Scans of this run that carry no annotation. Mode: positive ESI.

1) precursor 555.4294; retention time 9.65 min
(121.0982, 14); (123.0404, 18); (163.0757, 10); (179.1025, 10); (181.0858, 16); (181.1219, 11); (190.1220, 21); (208.1300, 22); (234.1083, 14); (236.1259, 100); (237.1233, 9); (254.1367, 77); (391.2738, 21); (498.3489, 10)

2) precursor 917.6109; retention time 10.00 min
(415.1707, 95); (416.1812, 30); (471.2361, 89); (472.2367, 26); (527.2985, 100); (528.2961, 31); (563.2294, 16); (581.2341, 47); (582.2397, 27); (619.2872, 25); (637.3033, 38); (638.3042, 17); (675.3486, 18); (693.3711, 18)

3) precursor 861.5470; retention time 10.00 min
(219.1753, 7); (415.1752, 100); (416.1751, 18); (471.2340, 82); (472.2433, 22); (527.2979, 77); (528.2974, 32); (529.2920, 7); (563.2199, 17); (581.2349, 21); (582.2422, 13); (619.2949, 18); (637.2981, 11); (675.3701, 10)

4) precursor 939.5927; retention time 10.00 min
(220.1652, 3); (415.1715, 4); (416.1676, 8); (421.2010, 4); (471.2529, 6); (472.2240, 4); (527.3016, 4); (528.3052, 3); (581.2292, 4); (638.3091, 6); (676.3447, 8); (693.3657, 4); (750.4533, 3); (939.5904, 100)

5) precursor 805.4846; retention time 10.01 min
(137.0564, 11); (181.0830, 13); (265.0917, 10); (267.1153, 12); (415.1707, 88); (416.1755, 21); (471.2312, 100); (472.2386, 25); (527.2898, 63); (528.2959, 26); (563.2224, 20); (619.2722, 11); (675.3459, 12); (731.4009, 13)

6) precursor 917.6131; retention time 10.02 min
(415.1737, 83); (416.1748, 23); (471.2351, 79); (472.2372, 26); (527.2971, 100); (528.3015, 33); (563.2285, 26); (581.2370, 52); (619.2855, 19); (637.3012, 27); (638.3021, 13); (675.3519, 21); (693.3645, 14); (731.4080, 15)

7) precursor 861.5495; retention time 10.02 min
(415.1726, 100); (416.1787, 42); (471.2387, 81); (472.2398, 28); (527.3011, 75); (528.3041, 27); (563.2215, 19); (564.2309, 13); (581.2419, 23); (582.2449, 10); (619.2880, 9); (637.2995, 16); (675.3561, 16); (861.5405, 7)

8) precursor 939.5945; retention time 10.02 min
(153.0578, 3); (197.1089, 3); (219.1763, 3); (472.2416, 7); (527.2970, 8); (528.3018, 9); (581.2286, 6); (582.2515, 5); (583.2515, 4); (637.2893, 4); (694.3361, 4); (732.4184, 4); (750.4573, 4); (939.5978, 100)

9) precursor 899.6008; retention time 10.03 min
(97.0627, 5); (109.1036, 5); (209.0793, 5); (210.1091, 4); (219.1714, 72); (220.1850, 10); (235.0927, 4); (253.1048, 6); (254.1054, 4); (365.2400, 5); (397.2015, 6); (401.1782, 5); (681.4339, 8); (899.6055, 100)

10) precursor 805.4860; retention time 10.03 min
(181.0841, 10); (415.1708, 95); (416.1768, 16); (471.2381, 100); (472.2377, 27); (527.2931, 91); (528.2934, 33); (563.2298, 17); (581.2288, 20); (582.2534, 10); (619.2915, 14); (675.3481, 20); (731.4077, 10); (732.4273, 11)

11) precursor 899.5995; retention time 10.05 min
(175.0445, 5); (193.1305, 6); (219.1304, 8); (219.1724, 33); (325.1541, 6); (440.2255, 6); (452.2444, 5); (469.2383, 5); (497.2246, 5); (555.2861, 5); (616.3378, 5); (899.5941, 100)

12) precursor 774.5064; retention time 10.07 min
(87.0441, 8); (99.0457, 9); (123.0380, 12); (137.0531, 8); (196.0994, 9); (237.1047, 9); (325.1623, 8); (334.1670, 17); (335.1639, 12); (602.3627, 10); (714.4988, 16); (715.4941, 10); (772.5109, 15); (774.5051, 100)

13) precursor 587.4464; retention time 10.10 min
(123.0426, 9); (137.0567, 7); (177.0867, 100); (193.0449, 7); (193.1177, 30); (195.0585, 6); (197.0747, 7); (209.0724, 7); (211.0553, 13); (239.1216, 6); (281.1651, 12); (309.2019, 8); (337.2253, 11); (585.4912, 6)

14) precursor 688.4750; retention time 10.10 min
(118.0830, 12); (139.0739, 11); (164.0760, 14); (179.0670, 10); (197.0760, 13); (207.1032, 11); (225.1068, 10); (253.1040, 20); (255.1190, 10); (267.1169, 10); (325.1608, 11); (329.1431, 13); (686.4750, 17); (688.4787, 100)

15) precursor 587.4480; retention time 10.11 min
(123.0412, 4); (177.0881, 100); (178.0901, 12); (179.1069, 7); (181.0811, 6); (193.1204, 40); (209.1509, 5); (211.0594, 9); (221.1195, 4); (281.1685, 7); (309.2088, 8); (335.2145, 7); (337.2348, 11); (441.3161, 4)

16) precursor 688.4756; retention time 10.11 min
(209.0752, 10); (237.1079, 14); (251.0795, 11); (251.1971, 7); (253.1077, 16); (269.1254, 8); (291.1479, 10); (341.1491, 19); (389.1648, 9); (517.3310, 12); (576.3511, 8); (628.4459, 8); (686.4513, 32); (688.4714, 100)

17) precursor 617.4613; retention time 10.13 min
(123.0410, 8); (177.0876, 100); (178.0876, 16); (181.0782, 12); (193.0813, 14); (193.1103, 14); (194.1187, 8); (209.0770, 10); (237.1067, 8); (265.1718, 12); (281.1698, 28); (309.2017, 8); (345.2056, 11); (391.2203, 8)

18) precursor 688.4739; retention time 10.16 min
(181.0796, 8); (251.0855, 13); (251.1136, 9); (255.1204, 12); (290.1411, 9); (308.1449, 25); (404.2034, 9); (516.3213, 14); (575.3240, 7); (576.3585, 7); (628.4412, 14); (686.4208, 9); (686.4622, 15); (688.4763, 100)

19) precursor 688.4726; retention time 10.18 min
(123.0439, 6); (181.0817, 5); (237.1074, 7); (251.0917, 26); (255.1199, 5); (290.1367, 5); (308.1455, 20); (516.3270, 15); (576.3409, 11); (577.3425, 6); (628.4525, 17); (629.4429, 8); (686.4598, 8); (688.4719, 100)

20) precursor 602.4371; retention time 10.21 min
(123.0403, 13); (179.0765, 9); (181.0847, 27); (225.0769, 11); (239.0925, 9); (283.1151, 10); (376.1742, 10); (378.1973, 10); (488.3043, 15); (489.2987, 11); (490.3140, 32); (491.3163, 11); (600.4233, 27); (602.4426, 100)

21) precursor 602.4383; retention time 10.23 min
(123.0399, 9); (181.0853, 5); (211.0939, 5); (225.0775, 6); (227.0873, 6); (341.1600, 6); (378.1903, 6); (379.1956, 6); (488.3011, 9); (489.2964, 5); (490.3118, 29); (491.3112, 20); (600.4245, 26); (602.4379, 100)

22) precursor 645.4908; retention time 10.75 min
(123.0423, 6); (164.0779, 6); (177.0876, 100); (178.0872, 6); (179.0681, 5); (193.1189, 18); (197.0786, 8); (255.1161, 5); (265.1713, 7); (271.1193, 7); (309.1958, 20); (337.2294, 11); (338.2368, 8); (643.5196, 5)

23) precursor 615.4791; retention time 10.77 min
(123.0396, 5); (141.0536, 5); (151.0720, 5); (177.0887, 100); (178.0878, 11); (179.1041, 5); (193.1196, 37); (194.1235, 5); (241.0664, 4); (309.2065, 11); (310.1966, 4); (337.2329, 19); (338.2385, 5); (469.3428, 9)

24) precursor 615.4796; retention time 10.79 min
(177.0868, 100); (178.0914, 7); (179.0687, 5); (179.1025, 6); (193.1185, 40); (195.0638, 8); (197.0796, 7); (223.0551, 6); (241.0744, 5); (309.1992, 21); (311.1439, 4); (337.2290, 20); (338.2435, 5); (469.3470, 8)

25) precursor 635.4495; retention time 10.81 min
(90.0553, 9); (137.0565, 14); (193.0786, 9); (211.0952, 23); (281.0957, 8); (293.1742, 10); (319.2133, 9); (323.1409, 13); (350.2290, 9); (520.3755, 8); (521.2987, 21); (523.3170, 14); (633.4396, 42); (635.4524, 100)

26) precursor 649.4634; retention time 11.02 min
(123.0397, 19); (149.0966, 7); (177.0885, 10); (181.0814, 7); (190.1161, 11); (193.0466, 7); (213.0874, 10); (286.1423, 20); (313.1581, 11); (319.1831, 7); (329.1499, 7); (378.2265, 12); (647.4343, 23); (649.4615, 100)

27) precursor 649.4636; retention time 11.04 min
(195.0639, 12); (211.0606, 9); (213.0744, 36); (237.1125, 10); (286.1445, 22); (304.1589, 17); (350.1604, 9); (434.2849, 10); (535.3417, 8); (537.3282, 23); (538.3376, 11); (589.4455, 10); (647.4419, 47); (649.4634, 100)

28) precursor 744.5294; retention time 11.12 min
(137.0538, 15); (179.1031, 12); (181.0774, 12); (197.0805, 16); (251.0831, 11); (253.1053, 12); (295.1525, 10); (297.1285, 11); (341.1533, 10); (367.1728, 15); (455.2603, 14); (572.4034, 9); (742.5102, 13); (744.5346, 100)

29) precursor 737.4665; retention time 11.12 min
(155.0725, 6); (173.1323, 6); (241.0020, 7); (255.1047, 7); (269.1330, 7); (280.1437, 10); (295.1178, 7); (306.1192, 6); (308.1459, 28); (333.1286, 6); (381.1797, 16); (421.2228, 11); (423.1907, 8); (737.4672, 100)

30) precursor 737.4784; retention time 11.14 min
(123.0403, 14); (137.0578, 7); (179.1071, 7); (193.0827, 7); (195.0957, 7); (197.0755, 8); (221.1111, 6); (237.1083, 7); (265.1404, 7); (267.1110, 6); (308.1496, 19); (400.1955, 7); (735.4355, 7); (737.4718, 100)

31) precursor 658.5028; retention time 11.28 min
(123.0416, 20); (183.0569, 12); (195.0979, 11); (209.0796, 17); (225.0763, 14); (313.1642, 16); (369.1861, 11); (432.2350, 16); (544.3611, 16); (545.3571, 13); (546.3728, 22); (547.3800, 12); (656.4917, 56); (658.4995, 100)

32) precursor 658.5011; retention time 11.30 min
(165.0498, 8); (197.0749, 8); (209.0802, 8); (211.0899, 8); (253.1095, 10); (329.1522, 8); (432.2293, 12); (434.2512, 8); (544.3569, 13); (545.3547, 8); (546.3728, 11); (547.3754, 11); (656.4753, 51); (658.4995, 100)

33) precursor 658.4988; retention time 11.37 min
(123.0418, 10); (137.0521, 4); (181.0856, 3); (195.0983, 5); (197.0757, 3); (225.0725, 3); (313.1554, 3); (322.1216, 3); (341.1521, 4); (434.2502, 10); (546.3715, 29); (547.3709, 10); (656.4800, 8); (658.4988, 100)

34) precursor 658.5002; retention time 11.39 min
(137.0575, 7); (164.0854, 3); (179.0718, 3); (181.0850, 6); (195.0974, 4); (197.0824, 5); (265.1061, 3); (267.1139, 2); (322.1241, 3); (434.2493, 6); (546.3794, 19); (547.3832, 9); (656.5007, 5); (658.5041, 100)

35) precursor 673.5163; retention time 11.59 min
(81.0242, 7); (111.0465, 5); (121.0654, 6); (137.0568, 5); (152.0837, 6); (163.1070, 6); (177.0861, 100); (193.1169, 30); (205.1279, 5); (265.1694, 16); (337.2292, 34); (425.3327, 7); (513.2567, 5); (670.5969, 7)

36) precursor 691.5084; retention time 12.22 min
(123.0415, 18); (177.0865, 8); (181.0798, 8); (203.0617, 8); (327.1370, 10); (329.1487, 18); (385.1804, 8); (407.2344, 9); (437.1733, 11); (499.2383, 8); (577.3607, 17); (689.3724, 8); (689.4828, 25); (691.5076, 100)

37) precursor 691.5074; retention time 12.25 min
(123.0421, 8); (137.0566, 10); (161.0217, 10); (211.0947, 17); (255.1175, 10); (307.1875, 9); (311.1561, 10); (325.1648, 10); (329.1521, 9); (467.2542, 8); (577.3761, 12); (579.3792, 13); (689.4979, 22); (691.5047, 100)

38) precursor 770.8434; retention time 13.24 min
(158.9622, 7); (191.0328, 5); (210.1102, 4); (226.9472, 100); (227.9514, 6); (286.1275, 4); (292.2006, 5); (294.9272, 8); (362.9149, 18); (364.8787, 4); (430.9124, 15); (474.9932, 4); (498.9044, 6); (634.8625, 4)

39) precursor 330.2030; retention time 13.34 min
(128.8717, 10); (156.8679, 7); (172.8641, 26); (190.8711, 17); (198.9019, 10); (200.8636, 11); (204.8753, 7); (208.8854, 21); (214.8996, 12); (215.9007, 28); (222.8814, 9); (226.8938, 100); (244.8877, 8); (254.8938, 8)

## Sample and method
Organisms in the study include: Homo sapiens, Bacteria
Instrument: Orbitrap Fusion
Preparation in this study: Fecal samples; TMT MS3 quantitative proteomics on Orbitrap Fusion; metabolomics by LC-MS/MS on Bruker Maxis qTOF.
Study: UC Severity Multiomics MSV000082094
Keywords: Ulcerative Colitis, Metaproteomics, Quantitative Proteomics
